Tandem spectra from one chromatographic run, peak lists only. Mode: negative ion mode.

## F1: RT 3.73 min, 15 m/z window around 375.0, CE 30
"ProductMz","Relative"
"170.0031","100"
"368.9716","44"
"218.9857","39"
"82.9594","35"
"269.0452","30"
"146.9601","30"
"201.9938","29"
"99.9243","28"
"282.9488","26"
"311.9747","26"
"236.9058","24"
"369.9767","22"
"264.9015","19"
"174.9546","18"
"57.0331","15"
"373.0715","13"
"99.0074","13"
"326.9011","12"

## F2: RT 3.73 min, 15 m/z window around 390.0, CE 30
"ProductMz","Relative"
"269.0450","100"
"146.9598","24"
"57.0331","22"
"59.0122","19"
"270.0492","18"
"174.9550","17"
"264.9006","15"
"87.0070","15"
"238.8994","15"
"358.9387","14"
"330.8775","13"
"265.2596","13"
"297.1520","12"
"210.9038","12"
"301.9137","12"
"178.3047","11"
"105.0822","11"
"68.4080","11"

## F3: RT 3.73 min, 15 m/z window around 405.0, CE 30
"ProductMz","Relative"
"269.0446","100"
"325.0034","40"
"174.9555","33"
"146.9601","30"
"148.9553","29"
"352.9965","21"
"278.9159","16"
"151.0025","15"
"120.9606","15"
"222.9247","15"
"149.0231","13"
"184.4426","12"
"99.0435","10"
"350.3320","9"
"278.1685","9"
"270.0492","9"
"80.1239","9"
"94.2676","9"

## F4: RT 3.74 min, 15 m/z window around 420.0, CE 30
"ProductMz","Relative"
"146.9597","100"
"174.9550","79"
"297.1534","63"
"264.9011","52"
"253.0507","50"
"91.7620","32"
"158.9772","31"
"269.0471","31"
"326.9012","24"
"87.0071","22"
"148.9551","22"
"250.9198","21"
"308.8913","21"
"223.3477","21"
"164.9256","21"
"97.0644","20"
"353.0008","19"
"248.5999","19"

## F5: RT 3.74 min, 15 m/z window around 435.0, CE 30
"ProductMz","Relative"
"146.9596","100"
"174.9547","87"
"269.0435","21"
"85.0279","18"
"304.9160","17"
"186.1689","17"
"382.8585","16"
"268.0354","16"
"399.2485","16"
"186.8787","16"
"57.0330","15"
"408.3419","14"
"87.0749","14"
"275.2528","14"
"168.7635","13"
"75.4328","13"
"95.0226","12"
"59.8182","12"

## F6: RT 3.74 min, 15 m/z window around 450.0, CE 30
"ProductMz","Relative"
"269.0458","100"
"146.9594","85"
"87.0073","84"
"220.0750","82"
"264.9014","78"
"174.9553","74"
"113.0601","72"
"426.8433","69"
"59.0123","68"
"127.1920","64"
"181.4911","63"
"171.9712","61"
"80.5835","60"
"77.2383","58"
"79.7832","57"
"310.6472","56"
"279.3078","55"
"90.2371","55"

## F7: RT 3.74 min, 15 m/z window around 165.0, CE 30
"ProductMz","Relative"
"68.9943","100"
"116.9272","39"
"115.0751","32"
"136.9312","11"
"159.0651","10"
"118.9649","6"
"142.9237","6"
"130.9823","6"
"132.9805","6"
"163.8390","6"
"102.9873","5"
"160.9343","5"
"147.0438","5"
"117.9273","4"

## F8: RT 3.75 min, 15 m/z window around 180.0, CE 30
"ProductMz","Relative"
"146.9600","100"
"118.9649","52"
"177.0183","15"
"154.9462","7"
"142.0650","6"
"174.9550","5"
"125.0958","4"
"116.9273","4"

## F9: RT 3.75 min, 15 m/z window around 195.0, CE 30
"ProductMz","Relative"
"139.1115","100"
"194.9051","33"
"183.1020","29"
"189.0912","27"
"168.9618","25"
"61.9869","23"
"125.0960","23"
"99.9243","22"
"58.9933","21"
"160.8414","16"
"150.9145","14"
"170.9365","13"
"153.9131","12"
"173.0603","11"
"143.9312","11"
"172.9337","11"
"190.9977","10"
"170.9982","10"

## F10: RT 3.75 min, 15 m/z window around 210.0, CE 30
"ProductMz","Relative"
"180.9650","100"
"198.0676","98"
"142.9237","49"
"144.0078","34"
"116.9271","20"
"197.9908","19"
"181.9656","19"
"199.0709","19"
"170.9987","13"
"160.9342","13"
"152.9701","13"
"141.9276","12"
"204.0284","12"
"182.9632","12"
"162.9541","11"
"197.0598","10"
"93.0329","9"
"192.0051","9"

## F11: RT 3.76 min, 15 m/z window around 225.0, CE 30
"ProductMz","Relative"
"196.9426","100"
"224.0710","46"
"178.9323","28"
"198.9381","23"
"219.0273","22"
"142.9240","20"
"218.0308","15"
"194.9811","13"
"180.9652","12"
"224.9377","11"
"170.9435","11"
"177.9025","10"
"163.0630","10"
"152.9326","9"
"99.0073","9"
"185.0599","9"
"134.0235","8"
"180.9279","8"

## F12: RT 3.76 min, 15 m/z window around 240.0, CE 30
"ProductMz","Relative"
"239.0667","100"
"196.9427","79"
"116.9271","73"
"146.9597","70"
"225.1490","56"
"174.9551","56"
"87.0072","47"
"234.0591","44"
"173.0234","40"
"103.0002","39"
"210.9590","38"
"194.9263","33"
"181.1589","29"
"150.9146","28"
"197.1541","26"
"142.9236","22"
"118.9650","21"
"212.9365","21"

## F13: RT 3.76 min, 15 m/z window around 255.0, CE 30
"ProductMz","Relative"
"253.0501","100"
"130.0158","21"
"254.0535","17"
"255.2322","17"
"131.0123","16"
"210.9037","13"
"208.0760","13"
"212.8997","9"
"238.8986","8"
"218.0307","6"
"146.9594","6"
"115.9192","6"
"87.0072","5"
"129.0195","5"
"224.0464","5"
"255.1595","5"
"116.9273","4"
"209.0598","4"

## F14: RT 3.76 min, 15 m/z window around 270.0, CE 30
"ProductMz","Relative"
"269.0452","100"
"117.0331","22"
"270.0487","17"
"151.0025","17"
"149.0233","12"
"107.0126","5"
"225.0556","4"

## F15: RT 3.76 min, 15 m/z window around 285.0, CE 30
"ProductMz","Relative"
"146.9600","100"
"285.0401","83"
"174.9550","64"
"120.9607","33"
"130.9822","32"
"148.9558","26"
"255.0300","23"
"118.9649","19"
"158.9777","18"
"283.2642","16"
"132.9801","15"
"133.0284","11"
"285.0749","10"
"145.0286","9"
"160.9755","8"
"136.9313","8"
"151.0025","8"
"154.8975","7"

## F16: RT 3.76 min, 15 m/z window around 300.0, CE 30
"ProductMz","Relative"
"109.0281","100"
"297.1522","98"
"146.9600","74"
"299.1270","73"
"183.0110","63"
"174.9550","54"
"298.0351","31"
"123.0441","30"
"298.1552","19"
"300.1297","18"
"269.1184","18"
"268.0375","17"
"297.1137","16"
"122.0358","16"
"118.9648","14"
"284.0324","12"
"299.0549","12"
"264.0293","10"

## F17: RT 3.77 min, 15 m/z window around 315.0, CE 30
"ProductMz","Relative"
"183.0110","100"
"311.1680","81"
"313.1110","78"
"309.1532","50"
"288.8817","21"
"199.1694","20"
"146.9601","20"
"269.0454","17"
"174.9551","17"
"312.1710","14"
"236.9059","13"
"264.9016","12"
"57.0331","11"
"99.0435","11"
"97.0645","11"
"313.0525","10"
"87.0078","10"
"312.1089","10"

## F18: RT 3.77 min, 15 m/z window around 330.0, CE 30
"ProductMz","Relative"
"325.1832","100"
"183.0111","85"
"269.0450","75"
"109.0282","36"
"327.1270","32"
"68.9944","32"
"326.1880","28"
"299.1289","26"
"57.0331","25"
"256.9087","23"
"166.9930","22"
"123.0443","18"
"91.7555","17"
"121.0281","16"
"255.0061","16"
"146.9603","15"
"327.1620","13"
"59.0124","12"

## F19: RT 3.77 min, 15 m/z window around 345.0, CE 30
"ProductMz","Relative"
"183.0116","100"
"339.2002","83"
"180.9649","68"
"341.1426","49"
"268.0381","41"
"87.0074","39"
"57.0331","39"
"146.9604","38"
"310.9235","36"
"148.9559","34"
"282.9276","33"
"220.9285","33"
"266.9347","30"
"238.9399","28"
"174.9557","27"
"202.0856","24"
"109.0283","23"
"200.7747","21"

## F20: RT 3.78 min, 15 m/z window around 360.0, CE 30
"ProductMz","Relative"
"196.9430","100"
"264.9005","97"
"326.9015","96"
"236.9059","88"
"183.0115","74"
"297.1527","69"
"280.8936","52"
"321.0638","45"
"97.0648","45"
"57.0332","44"
"178.9320","36"
"174.9553","35"
"299.1280","33"
"87.0072","31"
"355.1963","31"
"349.2072","29"
"146.9599","29"
"199.0054","28"

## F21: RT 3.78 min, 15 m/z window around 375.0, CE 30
"ProductMz","Relative"
"170.0031","100"
"218.9860","36"
"146.9602","35"
"264.9011","28"
"201.9942","27"
"99.9244","24"
"82.9594","22"
"269.0457","21"
"282.9473","19"
"369.9751","18"
"368.9699","17"
"326.9010","17"
"236.9051","16"
"268.0368","15"
"311.9739","15"
"280.8973","14"
"373.0717","13"
"196.9433","12"

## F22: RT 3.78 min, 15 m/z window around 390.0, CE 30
"ProductMz","Relative"
"269.0449","100"
"368.0921","38"
"210.9051","32"
"238.8987","31"
"57.0332","30"
"91.7613","29"
"174.9560","28"
"132.9783","26"
"270.0501","24"
"351.9685","21"
"146.9605","19"
"267.9904","19"
"295.2499","18"
"330.8759","18"
"148.9556","16"
"140.6025","16"
"248.2837","15"

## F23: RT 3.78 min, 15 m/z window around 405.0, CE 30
"ProductMz","Relative"
"269.0448","100"
"146.9603","50"
"352.9967","36"
"174.9550","34"
"278.9149","32"
"270.0486","31"
"148.9555","31"
"325.0016","30"
"120.9611","23"
"91.7550","23"
"117.0334","20"
"164.9263","19"
"250.9209","17"
"222.9245","16"
"57.0331","15"
"74.9860","14"
"238.3253","14"
"269.1555","14"

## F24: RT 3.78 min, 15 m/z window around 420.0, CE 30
"ProductMz","Relative"
"146.9601","100"
"174.9551","85"
"297.1526","47"
"264.9016","40"
"280.8957","37"
"326.9021","27"
"308.8923","23"
"252.0426","23"
"57.0329","21"
"269.0459","20"
"271.8050","19"
"254.8726","19"
"253.0489","18"
"160.0840","18"
"364.4198","18"
"130.9824","17"
"164.9272","17"
"57.5148","15"

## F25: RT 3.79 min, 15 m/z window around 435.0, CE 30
"ProductMz","Relative"
"146.9597","100"
"174.9551","88"
"382.8575","29"
"269.0466","23"
"115.9192","20"
"264.9023","15"
"162.8374","15"
"97.0648","15"
"280.8947","15"
"136.9316","14"
"57.0332","14"
"248.4967","12"
"144.3871","12"
"434.0456","11"
"121.1037","11"
"160.3766","11"
"83.5390","11"
"83.0484","11"

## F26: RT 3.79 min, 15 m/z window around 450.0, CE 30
"ProductMz","Relative"
"174.9552","100"
"146.9597","82"
"264.9008","52"
"435.2672","45"
"197.3695","40"
"230.1086","40"
"383.1778","40"
"234.0257","40"
"91.7553","39"
"133.2538","38"
"57.0330","38"
"59.0125","38"
"134.9449","37"
"94.5793","36"
"97.0646","33"
"54.4058","31"
"85.3836","30"

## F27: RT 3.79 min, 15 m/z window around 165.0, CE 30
"ProductMz","Relative"
"68.9943","100"
"116.9271","39"
"115.0750","32"
"136.9310","12"
"159.0650","10"
"130.9822","6"
"102.9873","6"
"163.8391","6"
"142.9235","6"
"132.9802","6"
"147.0440","5"
"160.9344","5"
"118.9647","5"
"117.9273","4"

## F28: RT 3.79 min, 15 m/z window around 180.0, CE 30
"ProductMz","Relative"
"146.9599","100"
"118.9649","58"
"177.0182","17"
"154.9461","8"
"174.9548","7"
"142.0648","6"
"125.0957","5"

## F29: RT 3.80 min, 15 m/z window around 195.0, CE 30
"ProductMz","Relative"
"139.1116","100"
"183.1016","36"
"99.9244","27"
"194.9043","25"
"168.9620","23"
"58.9933","22"
"61.9869","18"
"189.0916","16"
"150.9148","14"
"125.0959","13"
"163.0024","13"
"57.0331","12"
"162.8383","11"
"140.1149","11"
"173.0602","11"
"143.9316","11"
"160.8414","11"
"190.9980","11"

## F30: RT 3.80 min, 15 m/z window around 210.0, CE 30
"ProductMz","Relative"
"180.9647","100"
"142.9235","45"
"144.0078","37"
"116.9271","27"
"182.9616","20"
"160.9341","19"
"181.9657","18"
"170.9986","18"
"197.9912","17"
"198.0671","14"
"134.9593","11"
"186.9138","10"
"204.0292","10"
"152.9695","10"
"59.0123","8"
"207.0113","8"
"178.9096","8"
"159.0073","8"

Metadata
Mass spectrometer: Thermo Q Exactive Orbitrap
This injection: run type: standard; material: small molecule standard mixes; method: negative ion mode, C18 reversed phase; sample source: standards (STD); chromatography: Reversed phase; Thermo Hypersil GOLD aQ C18 (100 x 2.1mm,1.9um); pulldowngroup: standards
Study: The native small molecule interaction landscape of transcription factors and essential enzymes in E. coli
